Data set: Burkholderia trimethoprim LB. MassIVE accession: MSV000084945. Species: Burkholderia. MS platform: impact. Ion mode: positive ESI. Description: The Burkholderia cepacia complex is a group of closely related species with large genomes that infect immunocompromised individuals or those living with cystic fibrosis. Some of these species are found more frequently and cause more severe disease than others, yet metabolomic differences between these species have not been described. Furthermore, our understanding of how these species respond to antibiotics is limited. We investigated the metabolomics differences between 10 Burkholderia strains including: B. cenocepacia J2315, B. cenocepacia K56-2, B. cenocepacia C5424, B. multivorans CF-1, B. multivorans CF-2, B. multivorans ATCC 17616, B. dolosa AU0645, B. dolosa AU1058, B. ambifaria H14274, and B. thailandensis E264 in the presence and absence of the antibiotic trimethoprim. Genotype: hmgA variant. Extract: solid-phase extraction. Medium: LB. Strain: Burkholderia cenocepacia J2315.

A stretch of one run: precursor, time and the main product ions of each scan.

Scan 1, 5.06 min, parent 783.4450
- [70.068,11]
- [86.100,6]
- [147.083,12]
- [169.141,13]
- [183.156,5]
- [197.136,6]
- [203.129,13]
- [211.153,9]
- [229.164,12]
- [231.126,21]
- [244.140,100]
- [245.142,13]
- [328.183,6]
- [338.222,4]
- [440.268,9]
- [441.270,5]
- [530.319,6]

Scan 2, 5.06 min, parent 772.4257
- [70.068,17]
- [86.100,8]
- [120.086,9]
- [155.088,7]
- [169.104,12]
- [183.157,6]
- [185.173,11]
- [211.153,6]
- [213.168,15]
- [217.143,21]
- [229.164,16]
- [233.138,6]
- [245.124,100]
- [246.127,13]
- [261.134,4]
- [316.179,5]
- [392.198,5]
- [489.255,7]
- [530.319,8]
- [636.367,5]

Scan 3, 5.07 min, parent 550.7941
- [70.068,43]
- [86.100,6]
- [110.075,7]
- [116.075,11]
- [120.086,4]
- [136.082,22]
- [155.088,14]
- [183.157,14]
- [213.095,8]
- [217.143,10]
- [229.166,7]
- [230.123,100]
- [231.127,10]
- [235.154,15]
- [245.139,11]
- [252.144,8]
- [263.152,16]
- [326.220,5]
- [337.237,17]
- [365.234,7]
- [419.742,7]
- [420.245,5]

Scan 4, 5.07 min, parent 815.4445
- [70.068,5]
- [155.088,11]
- [169.141,8]
- [197.137,5]
- [229.164,74]
- [230.167,10]
- [233.139,5]
- [244.140,100]
- [245.142,14]
- [261.134,7]
- [263.150,17]
- [302.163,8]
- [310.225,7]
- [365.234,9]
- [376.202,6]
- [376.239,13]
- [440.270,19]
- [473.297,5]
- [530.320,60]
- [531.325,17]
- [594.349,7]
- [636.366,7]

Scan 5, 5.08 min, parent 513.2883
- [70.068,25]
- [72.083,13]
- [84.048,6]
- [120.086,13]
- [126.060,4]
- [171.156,20]
- [195.121,6]
- [199.152,22]
- [217.143,10]
- [245.124,100]
- [246.127,12]
- [342.195,14]
- [414.235,22]
- [414.737,11]
- [427.288,5]
- [455.284,8]

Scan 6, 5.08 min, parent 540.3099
- [70.068,20]
- [86.100,15]
- [141.108,5]
- [155.124,8]
- [183.120,6]
- [200.148,44]
- [201.150,5]
- [211.153,5]
- [215.148,100]
- [216.151,11]
- [228.144,24]
- [308.209,7]
- [316.200,9]
- [426.763,5]

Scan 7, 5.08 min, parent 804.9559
- [155.088,14]
- [229.164,100]
- [230.168,12]
- [302.162,9]
- [308.210,5]
- [376.239,7]
- [530.319,92]
- [531.322,28]
- [532.324,5]
- [638.377,4]

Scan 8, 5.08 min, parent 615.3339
- [70.068,65]
- [72.084,19]
- [120.086,18]
- [136.081,100]
- [155.087,22]
- [183.157,27]
- [217.143,72]
- [229.164,16]
- [230.123,19]
- [235.154,54]
- [244.140,32]
- [245.139,29]
- [252.145,19]
- [262.150,21]
- [263.150,47]
- [337.238,45]
- [341.196,34]
- [359.207,67]
- [360.210,23]
- [365.234,33]
- [484.285,53]
- [484.787,32]

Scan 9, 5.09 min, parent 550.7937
- [70.068,37]
- [86.100,8]
- [110.076,14]
- [116.075,11]
- [136.081,26]
- [155.088,12]
- [169.141,7]
- [183.156,15]
- [213.096,8]
- [217.142,12]
- [229.164,8]
- [230.123,100]
- [231.127,12]
- [235.154,14]
- [245.139,12]
- [252.144,7]
- [263.149,13]
- [326.220,5]
- [337.237,14]
- [365.233,5]
- [418.244,5]
- [419.743,8]

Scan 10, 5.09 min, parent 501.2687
- [70.068,70]
- [72.083,7]
- [84.048,7]
- [86.100,33]
- [110.076,17]
- [116.075,32]
- [127.092,9]
- [133.067,11]
- [136.081,29]
- [155.088,15]
- [169.141,14]
- [173.136,18]
- [183.157,15]
- [185.173,9]
- [197.136,8]
- [213.096,11]
- [213.168,10]
- [215.148,53]
- [226.129,14]
- [229.165,13]
- [230.123,100]
- [272.172,37]

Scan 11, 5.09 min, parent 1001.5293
- [136.081,44]
- [155.088,32]
- [169.140,54]
- [197.137,84]
- [215.148,90]
- [229.165,70]
- [230.123,64]
- [233.138,31]
- [258.120,25]
- [261.134,33]
- [272.172,31]
- [292.141,100]
- [310.225,67]
- [326.185,32]
- [337.237,53]
- [365.234,75]
- [367.250,40]
- [385.261,29]
- [421.190,83]
- [530.319,39]
- [581.390,49]
- [594.348,46]

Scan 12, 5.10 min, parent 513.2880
- [70.068,25]
- [72.083,12]
- [84.048,7]
- [86.100,6]
- [120.085,14]
- [171.156,23]
- [195.121,5]
- [199.152,21]
- [217.143,9]
- [245.123,100]
- [246.127,13]
- [342.195,14]
- [414.235,21]
- [414.737,10]
- [427.288,5]
- [455.284,7]
